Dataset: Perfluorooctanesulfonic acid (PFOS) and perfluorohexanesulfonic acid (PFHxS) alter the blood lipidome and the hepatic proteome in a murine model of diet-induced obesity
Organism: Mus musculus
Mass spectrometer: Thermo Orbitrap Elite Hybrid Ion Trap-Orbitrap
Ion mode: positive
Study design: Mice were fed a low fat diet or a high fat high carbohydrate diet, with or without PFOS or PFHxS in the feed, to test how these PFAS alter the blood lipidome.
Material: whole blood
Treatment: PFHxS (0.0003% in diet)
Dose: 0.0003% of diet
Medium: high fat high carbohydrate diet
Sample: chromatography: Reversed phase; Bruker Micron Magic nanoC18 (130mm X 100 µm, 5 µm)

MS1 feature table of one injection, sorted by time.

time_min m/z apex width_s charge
40.42 565.333 8.2e2 17 -
40.42 415.321 7.4e2 23 -
40.47 707.167 6.9e3 263 -
40.47 683.432 2.3e3 28 -
40.47 634.451 1.4e3 19 -
40.47 477.282 1.4e3 11 -
40.47 433.255 1.3e3 14 -
40.47 354.596 1.3e3 213 -
40.47 617.424 1.2e3 11 -
40.47 563.037 6.9e2 25 -
40.47 457.117 6.7e2 29 -
40.51 595.380 5.7e3 14 1
40.51 639.406 4.1e3 17 1
40.51 433.065 1.8e3 158 -
40.51 573.398 1.7e3 11 -
40.51 590.425 1.5e3 14 -
40.51 606.136 1.5e3 169 -
40.51 354.822 1.1e3 23 -
40.51 354.649 1.0e3 44 -
40.51 415.357 9.1e2 66 -
40.51 493.031 7.9e2 23 -
40.51 531.101 7.8e2 29 -
40.51 712.111 7.2e2 19 -
40.55 551.354 6.9e3 14 1
40.55 371.277 4.3e3 11 -
40.55 857.204 3.9e3 191 -
40.55 415.303 3.9e3 11 -
40.55 537.534 3.0e3 165 -
40.55 639.071 1.9e3 250 -
40.55 668.175 1.8e3 85 -
40.55 448.099 1.8e3 164 -
40.55 360.322 1.6e3 88 -
40.55 529.372 1.5e3 14 -
40.55 546.399 1.3e3 11 -
40.55 631.191 1.2e3 146 -
40.55 1221.345 8.1e2 50 -
40.55 730.573 8.0e2 27 -
40.55 355.582 7.7e2 32 -
40.55 531.386 7.5e2 52 -
40.60 564.073 1.1e4 205 -
40.60 463.302 8.9e3 16 1
40.60 507.328 8.1e3 16 1
40.60 702.212 3.2e3 177 1
40.60 1078.262 1.3e3 106 -
40.60 623.075 1.3e3 82 -
40.60 354.665 9.2e2 40 -
40.60 485.347 8.9e2 11 -
40.60 727.161 8.9e2 52 -
40.60 604.157 8.3e2 51 -
40.60 1097.256 8.2e2 34 -
40.60 784.166 8.1e2 72 -
40.60 779.229 6.6e2 29 -
40.65 419.277 1.0e4 16 1
40.65 375.251 6.1e3 13 1
40.65 369.989 1.5e3 103 -
40.65 1004.244 1.3e3 108 -
40.65 567.068 1.2e3 103 -
40.65 355.579 8.5e2 33 -
40.65 373.044 8.2e2 19 -
40.65 621.113 8.0e2 53 -
40.65 640.090 6.8e2 27 -
40.65 535.006 6.7e2 73 -
40.70 855.205 6.8e3 202 1
40.70 369.352 3.2e3 93 1
40.70 639.627 2.5e3 91 1
40.70 383.331 1.8e3 176 -
40.70 538.538 1.4e3 95 -
40.70 355.544 1.2e3 55 -
40.70 564.126 1.0e3 77 -
40.70 515.122 9.8e2 157 -
40.70 354.626 9.6e2 42 -
40.70 355.349 9.6e2 27 -
40.70 1222.344 8.6e2 112 1
40.70 353.268 8.1e2 22 -
40.70 508.084 8.0e2 21 -
40.70 543.099 7.5e2 32 -
40.73 850.249 6.9e3 211 -
40.73 833.239 4.3e3 61 1
40.73 636.147 4.3e3 269 -
40.73 852.248 3.7e3 190 1
40.73 653.123 3.1e3 104 1
40.73 1073.307 2.5e3 46 1
40.73 858.204 2.2e3 165 -
40.73 725.162 2.2e3 106 1
40.73 1153.279 1.9e3 53 1
40.73 924.268 1.7e3 201 -
40.73 727.142 1.4e3 136 1
40.73 778.229 1.3e3 88 -
40.73 704.210 1.2e3 162 -
40.73 834.218 8.5e2 16 -
40.73 578.521 8.0e2 27 -
40.73 425.111 7.0e2 32 -
40.73 803.178 6.9e2 40 -
40.78 799.181 5.7e3 97 1
40.78 667.175 3.2e3 91 -
40.78 1146.325 3.0e3 70 1
40.78 651.143 2.9e3 99 -
40.78 784.585 2.8e3 26 -
40.78 711.126 2.0e3 171 1
40.78 1151.280 2.0e3 73 -
40.78 925.269 1.7e3 98 1
40.78 998.287 1.6e3 95 1
40.78 669.173 1.3e3 88 -
40.78 681.134 1.2e3 156 -
40.78 1005.242 9.5e2 68 -
40.78 1023.238 7.1e2 22 -
40.82 628.193 8.8e3 91 1
40.82 595.136 6.2e3 35 1
40.82 453.140 4.9e3 38 1
40.82 353.344 3.9e3 93 -
40.82 609.987 1.8e3 289 -
40.82 929.224 1.7e3 72 1
40.82 1077.261 1.6e3 63 -
40.82 355.597 1.3e3 49 -
40.82 1003.243 1.3e3 147 -
40.82 355.453 1.1e3 46 -
40.82 745.191 8.4e2 18 -
40.82 714.091 8.1e2 36 -
40.86 635.147 1.1e4 299 -
40.86 1072.306 2.2e3 76 -
40.86 355.385 1.2e3 55 -
40.86 354.585 1.1e3 71 -
40.86 908.237 6.7e2 36 -
40.91 522.118 7.8e2 21 -
40.91 982.256 7.6e2 34 -
40.91 355.639 7.3e2 47 -
40.91 355.674 7.0e2 81 -
40.96 593.156 7.4e3 81 1
40.96 385.293 2.3e3 15 -
40.96 381.261 1.5e3 34 -
40.96 653.142 1.2e3 95 -
40.96 655.121 1.2e3 72 -
40.96 354.541 9.2e2 36 -
40.96 496.201 8.7e2 16 -
41.00 354.735 1.2e3 115 -
41.05 354.687 1.5e3 66 -
41.05 354.477 1.0e3 55 -
41.07 355.464 1.6e3 44 -
41.07 354.692 1.4e3 40 -
41.07 354.720 1.3e3 15 -
41.07 355.597 1.2e3 30 -
41.11 354.630 1.4e3 81 -
41.11 355.364 1.1e3 23 -
41.14 355.451 1.8e3 38 -
41.14 354.784 1.0e3 36 -
41.14 352.958 7.7e2 30 -
41.18 355.491 1.6e3 44 -
41.18 355.479 1.6e3 12 -
41.22 354.651 1.7e3 32 1
41.22 354.579 1.2e3 84 -
41.22 355.603 8.3e2 106 -
41.22 712.146 7.4e2 31 -
41.24 554.175 5.1e3 12 -
41.24 354.673 1.8e3 63 -
41.24 354.662 1.7e3 44 -
41.24 355.435 1.6e3 13 -
41.24 355.503 1.3e3 19 -
41.24 575.104 8.0e2 38 -
41.24 356.473 7.7e2 25 -
41.24 356.435 7.3e2 12 -
41.24 1223.343 6.5e2 13 -
41.28 832.239 5.4e3 74 -
41.28 1146.326 3.0e3 19 -
41.28 834.238 2.6e3 25 -
41.28 667.175 2.3e3 10 1
41.28 702.212 2.0e3 20 -
41.28 355.382 1.9e3 19 1
41.28 1072.306 1.9e3 15 -
41.28 354.741 1.8e3 51 -
41.28 763.198 1.7e3 20 -
41.28 596.136 1.7e3 13 -
41.28 355.572 1.3e3 30 -
41.28 1000.288 1.1e3 19 -
41.28 777.231 1.1e3 20 -
41.28 653.142 8.5e2 15 -
41.28 414.063 6.6e2 28 -
41.33 628.194 1.3e4 18 -
41.33 630.190 3.7e3 13 -
41.33 353.268 1.7e3 16 -
41.33 354.594 1.3e3 33 -
41.33 1221.345 1.0e3 20 -
41.33 704.210 1.0e3 20 -
41.38 355.374 1.5e3 55 3
41.38 355.519 1.3e3 20 -
41.38 354.557 1.2e3 18 -
41.38 355.557 1.1e3 52 -
41.43 417.040 7.9e3 50 -
41.43 742.195 4.3e3 75 -
41.43 449.113 3.8e3 37 -
41.43 389.112 3.7e3 33 -
41.43 354.712 2.4e3 13 1
41.43 354.768 2.4e3 16 -
41.43 354.695 2.1e3 20 -
41.43 355.368 2.0e3 22 1
41.43 355.445 1.9e3 44 -
41.43 355.528 1.8e3 50 -
41.43 354.611 1.7e3 57 -
41.43 355.432 1.7e3 50 -
41.43 354.756 1.6e3 33 1
41.43 355.567 1.5e3 33 -
